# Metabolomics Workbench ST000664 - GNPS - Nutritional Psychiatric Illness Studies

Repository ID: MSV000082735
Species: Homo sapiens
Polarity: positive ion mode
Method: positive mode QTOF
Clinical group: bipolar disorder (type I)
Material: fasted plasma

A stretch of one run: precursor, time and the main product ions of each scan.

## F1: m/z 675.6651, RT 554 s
MZ;Abundance (%)
640.6254;100
360.3510;61
675.6625;15
658.6362;4

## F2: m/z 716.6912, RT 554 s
MZ;Abundance (%)
716.6883;100
59.0630;33

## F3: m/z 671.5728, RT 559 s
MZ;Abundance (%)
369.3495;100
671.5699;76
636.6038;44
636.5811;18
367.3411;8
303.2383;8
654.6079;7
314.2711;7
426.4137;7
285.2542;6
287.2698;5
259.2380;4
161.1297;4
247.2410;4

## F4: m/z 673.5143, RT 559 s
MZ;Abundance (%)
638.6135;100
358.3399;13

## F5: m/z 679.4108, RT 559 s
MZ;Abundance (%)
644.6389;100
661.6672;37
643.6409;29
362.3588;9
363.3593;7
264.2706;6
642.6455;5
361.3540;5
265.2725;5
292.2993;4
293.3010;3

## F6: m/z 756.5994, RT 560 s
MZ;Abundance (%)
756.6052;100
696.5801;37
337.2413;21
355.2517;4
397.2991;2
416.3103;2
714.6097;2
360.3496;1
754.1767;1

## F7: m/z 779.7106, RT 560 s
MZ;Abundance (%)
744.6226;100
122.0823;62
697.6019;26
59.0631;21
474.3356;21
726.6038;17
221.0477;17
744.6620;12
473.3333;11
762.6559;11
761.6446;11
492.3535;9
222.0514;9
662.6910;9

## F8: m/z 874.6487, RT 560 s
MZ;Abundance (%)
680.6187;100
874.6488;92
217.0183;46
575.5028;4
601.5163;3

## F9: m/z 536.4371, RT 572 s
MZ;Abundance (%)
536.4382;100
444.3797;18
281.0504;15
145.1007;11
375.3038;10
159.1219;10
503.1065;9
171.1192;8
350.2932;7
157.1008;7
169.1064;7
415.0336;6
187.1473;6
326.9649;6

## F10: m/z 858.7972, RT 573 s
MZ;Abundance (%)
547.4681;100
549.4860;68
841.6873;37
184.0734;30
599.5000;29
575.5015;22
195.0362;10
763.5150;8
59.0629;8
793.5491;7
571.4785;6
573.4777;5
601.5171;4
313.2755;3

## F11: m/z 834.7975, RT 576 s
MZ;Abundance (%)
575.4985;100
834.7927;31
603.5336;31
547.4700;21
549.4882;7
521.4547;7
817.6721;5
184.0718;5
519.4424;4
561.4469;3

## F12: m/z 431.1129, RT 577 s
MZ;Abundance (%)
237.0832;100
195.0357;61
116.9690;18
431.1132;10
134.9790;3

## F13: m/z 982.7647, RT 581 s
MZ;Abundance (%)
982.7698;100
788.6093;11
965.7402;8
897.6904;5
429.0830;3
59.0631;3
281.0505;3
431.0888;2
355.0711;2
795.6592;2
282.0504;2
430.0907;2
445.3836;2
787.5833;1

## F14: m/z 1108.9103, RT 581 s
MZ;Abundance (%)
1108.8959;100
705.5256;42
369.3513;34
423.2733;4
1073.8624;3
405.2622;2
795.6484;2
265.2498;2
796.6498;2

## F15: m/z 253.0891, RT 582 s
MZ;Abundance (%)
195.0363;100
116.9686;72
59.0634;40
253.0882;14
134.9794;5

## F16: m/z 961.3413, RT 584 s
MZ;Abundance (%)
649.5174;100
943.7430;70
926.7775;52
59.0625;52
650.5277;46
650.5068;39
778.5510;24
650.5529;22
616.4811;21
925.7488;17
597.4739;14
649.4724;7
337.2680;5

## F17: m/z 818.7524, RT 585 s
MZ;Abundance (%)
601.5067;100
521.4468;100
520.4420;85
801.6829;80
600.5041;65
519.4346;53
523.4598;46
522.4577;45
518.4249;24
599.5021;14
547.4637;13
573.4791;11
546.4534;10
575.4963;10

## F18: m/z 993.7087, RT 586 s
MZ;Abundance (%)
993.7137;100
195.0358;93
674.5170;7
621.4710;7
116.9675;6
672.5043;6
976.7500;5
823.6685;4
671.5004;3
597.4957;3
942.6946;3
799.6649;3

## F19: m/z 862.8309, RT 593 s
MZ;Abundance (%)
575.5001;100
603.5317;85
577.5167;21
549.4841;17
845.7193;13
547.4659;6
563.4644;5
88.0773;4
848.6767;3

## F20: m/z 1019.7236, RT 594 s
MZ;Abundance (%)
1019.7213;100
195.0355;93
825.6829;46
674.5234;7
824.6732;7
825.6428;6
797.6530;6
798.6711;5
960.7773;5
673.5007;4
797.6856;4
116.9663;4
873.6828;3

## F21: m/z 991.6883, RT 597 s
MZ;Abundance (%)
797.6569;100
991.6911;20
217.0174;5
824.6573;4
517.4143;3

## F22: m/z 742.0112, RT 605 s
MZ;Abundance (%)
742.0034;100
577.8487;30
659.9270;12
524.4708;3
468.4074;1
580.5338;1

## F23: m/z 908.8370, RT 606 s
MZ;Abundance (%)
575.5016;100
891.7392;97
611.5009;84
587.5024;75
635.5029;48
589.5168;43
890.8298;41
561.4834;32
649.5159;31
599.5002;30
623.5028;24
601.5164;20
597.4866;17
609.4875;16

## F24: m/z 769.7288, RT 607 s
MZ;Abundance (%)
496.4425;100
552.5044;58
495.4385;55
524.4720;31
551.5010;21
468.4109;15
523.4695;14
467.4085;8
580.5342;5

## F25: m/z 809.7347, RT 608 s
MZ;Abundance (%)
809.7284;100
59.0629;11
521.4517;6
577.5151;6
495.4402;5
549.4867;4
523.4663;2
551.5010;1
184.0736;1
550.4843;1
536.4728;1
509.4464;1
538.4733;1
750.5593;1

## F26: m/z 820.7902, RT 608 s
MZ;Abundance (%)
521.4520;100
603.5297;77
575.4988;62
549.4837;61
547.4681;53
523.4696;28
577.5154;24
803.7064;12
265.2524;6
818.0938;4

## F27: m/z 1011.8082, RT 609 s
MZ;Abundance (%)
1011.8011;100
926.7242;21
951.6808;8
951.7108;7
952.6931;5
59.0628;4
825.7022;3
195.0341;2
929.7256;2
953.7369;2
994.8346;1
853.7202;1
826.6920;1
571.4719;1

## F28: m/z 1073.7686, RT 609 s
MZ;Abundance (%)
1073.7567;100
195.0360;85
116.9687;5

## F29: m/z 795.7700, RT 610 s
MZ;Abundance (%)
522.4589;100
578.5210;96
496.4437;93
495.4399;58
521.4556;55
550.4905;42
577.5178;34
524.4749;20
549.4850;19
523.4708;10
494.4261;8
552.5044;6
778.6945;5
493.4235;4

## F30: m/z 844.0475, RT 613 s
MZ;Abundance (%)
825.6902;100
523.4755;27
826.8113;26
547.4610;25
184.0769;18
577.5172;16
601.5178;15
599.5084;14
827.7159;13
287.2390;12
549.4885;9
545.4630;9
269.2351;7
578.5225;7

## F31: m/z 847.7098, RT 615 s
MZ;Abundance (%)
550.4885;100
574.4894;85
602.5206;85
548.4741;81
549.4860;71
576.5045;70
547.4708;52
573.4866;49
601.5179;40
575.5015;38
830.7278;36
552.5063;20
604.5361;14
551.5010;11

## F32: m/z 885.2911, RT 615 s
MZ;Abundance (%)
885.2824;100
580.8269;43
581.8339;27
612.8799;26
866.8253;19
599.4963;17
575.4965;15
563.5001;14
613.8893;13
601.5110;11
573.4839;9
577.5116;8
587.4954;7
589.5192;6

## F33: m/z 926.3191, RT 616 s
MZ;Abundance (%)
603.5280;100
926.3166;93
601.5149;73
604.5262;69
625.5093;67
908.7639;62
626.5111;55
627.5215;52
602.5150;49
605.5393;47
909.7664;41
623.4987;39
606.5463;31
651.5245;30

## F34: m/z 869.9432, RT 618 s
MZ;Abundance (%)
572.5721;100
811.5890;53
852.8122;26
521.4554;26
549.4854;22
598.5007;19
537.4973;19
535.4807;16
523.4758;16
552.4927;15
550.5007;14
571.4691;13
553.5059;12
866.9286;12

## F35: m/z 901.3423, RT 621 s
MZ;Abundance (%)
596.8559;100
603.5257;82
601.5099;80
602.5187;74
597.8625;58
612.8843;53
600.5051;50
604.5313;43
883.7630;37
884.7663;30
613.8894;30
605.5396;27
599.4987;20
627.5260;12

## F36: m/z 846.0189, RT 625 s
MZ;Abundance (%)
573.4745;100
575.5044;91
573.4955;89
547.4720;87
787.5891;79
549.4973;74
599.4913;58
601.5244;50
546.5558;41
574.4867;38
787.6223;35
600.5017;35
550.5014;30
524.4710;29

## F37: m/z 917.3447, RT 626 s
MZ;Abundance (%)
612.8826;100
917.3397;81
613.8893;77
611.8791;21
614.8952;14
610.9011;3

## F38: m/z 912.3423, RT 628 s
MZ;Abundance (%)
608.8590;100
609.8640;91
607.8524;83
610.8709;67
611.8763;47
612.8821;31
613.8885;12
894.8600;10
606.8453;7
601.5132;6
603.5283;6
591.5325;5
895.7709;4
613.5174;4

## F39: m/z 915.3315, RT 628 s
MZ;Abundance (%)
915.3278;100
611.8767;85
610.8698;83
612.8824;62
613.8889;28
609.8641;12
614.8924;4
59.0631;3

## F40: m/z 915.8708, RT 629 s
MZ;Abundance (%)
611.8764;100
612.8828;86
613.8892;38
610.8707;31
59.0632;24
614.8911;5
609.8624;3

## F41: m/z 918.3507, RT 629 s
MZ;Abundance (%)
613.8876;100
918.3453;66
612.8826;36
614.8956;36
611.9031;6
615.8947;5
915.3958;4
615.5154;3

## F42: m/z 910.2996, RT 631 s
MZ;Abundance (%)
910.2984;100
606.8444;21
607.8523;20
605.8372;20
608.8579;16
609.8652;13
610.8712;10
611.8789;7
612.8795;4
604.8337;2
613.8876;2
563.5034;1
537.4885;1
577.5084;1

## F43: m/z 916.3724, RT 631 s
MZ;Abundance (%)
611.8765;100
612.8831;97
613.8895;51
610.8716;15
614.8929;6

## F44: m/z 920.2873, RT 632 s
MZ;Abundance (%)
615.8965;100
614.8938;88
613.8900;36
616.8996;5

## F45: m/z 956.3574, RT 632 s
MZ;Abundance (%)
956.3542;100
59.0630;6
100.1130;1
939.7955;1
651.5320;1
605.5550;1
603.5298;1

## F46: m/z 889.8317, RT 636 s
MZ;Abundance (%)
590.5206;100
592.5361;73
602.5204;70
589.5184;51
591.5336;41
601.5163;34
604.5342;32
872.7726;20
616.5341;17
603.5327;15
871.8629;15
576.5047;11
615.5351;8
588.5060;7

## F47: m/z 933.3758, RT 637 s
MZ;Abundance (%)
933.3699;100
628.9117;36
629.9171;20
613.8909;13
612.8913;13
605.5475;12
627.5313;9
603.5333;8
100.1130;6
625.5106;6
915.8953;5
650.5278;3
630.9078;3
909.7791;2

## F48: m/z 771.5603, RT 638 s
MZ;Abundance (%)
771.5563;100
343.1924;50
369.3528;19
233.2260;4
215.1829;4
189.1612;2
184.0694;2
203.1800;2
175.1444;2

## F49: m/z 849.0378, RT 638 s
MZ;Abundance (%)
575.4988;100
549.4843;80
551.5014;41
577.5181;34
603.5322;26
547.4680;3
831.7484;3

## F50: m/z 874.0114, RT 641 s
MZ;Abundance (%)
574.5890;100
575.5002;97
601.5164;73
574.4891;38
599.5118;35
577.5188;35
576.4926;34
856.8324;33
576.5165;32
856.7422;32
573.4854;30
600.5239;29
856.7758;28
600.4955;18

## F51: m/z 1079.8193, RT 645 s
MZ;Abundance (%)
1079.8109;100
195.0355;82
116.9688;4
184.0750;3

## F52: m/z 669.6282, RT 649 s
MZ;Abundance (%)
371.3581;100
370.3544;81
669.6251;57
372.3611;46
369.3507;22

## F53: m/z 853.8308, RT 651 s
MZ;Abundance (%)
580.5379;100
552.5068;63
579.5345;54
551.5036;37
608.5700;6

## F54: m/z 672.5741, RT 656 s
MZ;Abundance (%)
672.5683;100
371.3573;63
372.3641;48
369.3549;38
370.3602;24
509.4493;14
373.3530;12
655.6066;11
259.2390;8
370.3445;7
637.4469;6
262.2532;5
203.1700;5
135.1159;4

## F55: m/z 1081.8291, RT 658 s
MZ;Abundance (%)
1081.8220;100
195.0347;85
1021.9745;7
116.9670;4
370.3534;3
369.3523;3

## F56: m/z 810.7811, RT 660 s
MZ;Abundance (%)
537.5232;100
810.7903;29
750.5761;22
551.5005;15
184.0735;12
793.7655;9
565.5571;6
509.4910;6
370.3544;5
369.3517;5
593.5867;4

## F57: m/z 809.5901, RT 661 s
MZ;Abundance (%)
749.5740;100
809.5906;81
369.3512;40
381.2331;13
321.2084;12
750.5715;9
184.0730;6
767.5748;3

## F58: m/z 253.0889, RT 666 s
MZ;Abundance (%)
195.0360;100
116.9684;71
59.0630;43
253.0898;14
134.9784;5

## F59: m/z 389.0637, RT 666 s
MZ;Abundance (%)
195.0364;100
116.9680;31
371.0542;22
389.0633;8
134.9783;4

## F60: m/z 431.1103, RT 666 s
MZ;Abundance (%)
237.0830;100
195.0359;70
116.9684;14
431.1114;9
134.9799;3

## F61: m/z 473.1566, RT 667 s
MZ;Abundance (%)
237.0829;100
195.0354;66
473.1559;17
116.9675;14
279.0952;10
134.9771;4

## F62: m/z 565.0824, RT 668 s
MZ;Abundance (%)
371.0546;100
195.0364;27
329.0097;11
310.9975;6
268.9495;3

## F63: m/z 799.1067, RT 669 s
MZ;Abundance (%)
411.0469;100
217.0187;61
605.0721;28
799.1088;19
587.0566;7
184.0735;4
369.3480;4
393.0339;4
605.1002;3

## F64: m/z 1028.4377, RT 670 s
MZ;Abundance (%)
1028.4294;100
635.9383;75
634.9348;45
761.0247;11
903.3444;8
760.0186;5
636.9398;5
633.9388;3

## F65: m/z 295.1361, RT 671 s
MZ;Abundance (%)
237.0832;100
195.0362;92
116.9683;51
134.9783;6
295.1353;3

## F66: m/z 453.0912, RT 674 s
MZ;Abundance (%)
259.0647;100
217.0171;33
453.0901;31

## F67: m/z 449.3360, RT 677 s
MZ;Abundance (%)
449.3339;100
59.0630;85
195.0370;11
431.2689;9
196.0393;8
232.9820;7
344.9644;4

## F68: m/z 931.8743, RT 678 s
MZ;Abundance (%)
931.8650;100
607.5634;33
635.5929;11
551.5092;5
59.0628;5
632.5667;5
631.5592;4
579.5340;4
658.6102;3
634.5811;3
604.5137;3
602.5198;2
608.5753;1
579.5092;1

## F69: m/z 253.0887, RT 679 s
MZ;Abundance (%)
195.0363;100
116.9683;71
59.0634;42
253.0903;12
134.9784;5

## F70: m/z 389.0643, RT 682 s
MZ;Abundance (%)
195.0360;100
116.9685;30
371.0525;23
389.0635;5
134.9782;4

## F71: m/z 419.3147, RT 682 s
MZ;Abundance (%)
419.3125;100
149.0227;93
275.1671;34
71.0882;18
85.1034;15
127.1462;14
59.0683;12
377.0739;10
195.0352;9
116.9666;9
402.3253;8
128.9558;6
358.9755;5
293.1819;5

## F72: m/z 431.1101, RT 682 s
MZ;Abundance (%)
237.0827;100
195.0359;68
116.9674;17
431.1122;10
134.9776;3

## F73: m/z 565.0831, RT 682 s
MZ;Abundance (%)
371.0534;100
195.0365;26
329.0092;11
565.0830;7
310.9968;4
353.0431;4

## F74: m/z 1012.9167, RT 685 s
MZ;Abundance (%)
1012.9182;100
713.6415;15
715.6556;13
601.5148;9
995.8892;7
627.5312;3
603.5338;3
689.6427;2
599.4975;2
687.6279;2
691.6537;1
711.6269;1
977.8820;1
629.5624;1

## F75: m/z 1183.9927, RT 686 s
MZ;Abundance (%)
1183.9906;100
429.3719;84
445.3672;27

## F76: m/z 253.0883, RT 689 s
MZ;Abundance (%)
195.0369;100
116.9687;71
59.0637;45
253.0900;13
134.9786;6

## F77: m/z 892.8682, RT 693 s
MZ;Abundance (%)
892.8592;100
593.5840;94
591.5664;56
619.5978;45
875.8443;19
605.5476;17
577.5146;9
857.7070;7
647.6316;7
827.6654;4
607.5645;4
675.6525;4
621.6149;3
845.6761;3

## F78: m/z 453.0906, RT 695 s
MZ;Abundance (%)
259.0638;100
217.0179;30
453.0936;29

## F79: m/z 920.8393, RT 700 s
MZ;Abundance (%)
920.8389;100
623.5739;98
647.5738;21
369.3509;15
367.3357;4
621.5634;3

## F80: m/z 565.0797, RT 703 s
MZ;Abundance (%)
371.0533;100
195.0355;22
329.0065;12
565.0810;6
310.9968;4

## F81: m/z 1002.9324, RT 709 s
MZ;Abundance (%)
1002.9337;100
703.6544;30
603.5319;17
705.6749;6
701.6367;5
729.6722;3
575.4994;3
731.6829;2
985.9108;2
617.5453;1
717.6725;1
577.5126;1

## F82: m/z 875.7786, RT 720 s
MZ;Abundance (%)
875.7823;100
602.5158;16
576.5026;13
578.5192;12
575.4998;7
601.5160;6
577.5137;5
858.7562;3
604.5338;2
603.5386;1
59.0638;1
339.2914;1

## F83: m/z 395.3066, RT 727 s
MZ;Abundance (%)
395.3042;100
201.0436;61
59.0624;22
232.9819;14
335.0517;12
269.0336;10
195.0358;10
334.9732;9
226.9914;6
140.9877;5
239.0058;3
334.9083;3
219.0558;3
149.0219;3

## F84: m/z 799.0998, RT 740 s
MZ;Abundance (%)
411.0452;100
217.0174;55
605.0721;29
799.0997;18
587.0612;4

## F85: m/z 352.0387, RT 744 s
MZ;Abundance (%)
232.9822;100
293.0037;73
148.8885;30
250.9940;26
311.0148;18
352.0437;16
146.8722;16
292.0190;8
59.0629;7
335.2804;6
195.0385;6
279.0928;4
335.1657;4
190.9350;4

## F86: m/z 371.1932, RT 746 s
MZ;Abundance (%)
195.0355;100
116.9679;43
329.0061;28
59.0628;24
310.9942;14
268.9508;10
353.0424;8
134.9774;5
268.2615;5
232.9833;4
294.9989;4
184.8559;3
129.0549;3

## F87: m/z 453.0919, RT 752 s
MZ;Abundance (%)
259.0646;100
217.0176;32
453.0930;29

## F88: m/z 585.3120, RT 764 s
MZ;Abundance (%)
195.0355;100
585.3131;26
116.9685;7
550.4874;5
373.0565;4
196.0388;3
524.9794;3
259.0650;3

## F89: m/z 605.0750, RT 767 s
MZ;Abundance (%)
217.0179;100
411.0468;88
605.0732;11

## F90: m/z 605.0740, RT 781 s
MZ;Abundance (%)
217.0183;100
411.0460;81
605.0730;11

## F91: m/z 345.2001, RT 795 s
MZ;Abundance (%)
262.9808;100
328.0821;94
345.2037;51
59.0629;43
181.0139;30
104.9930;26
199.0238;10
285.0618;7
328.2053;7
180.9815;6
263.0161;6
284.9651;5
216.0306;4
153.0653;4
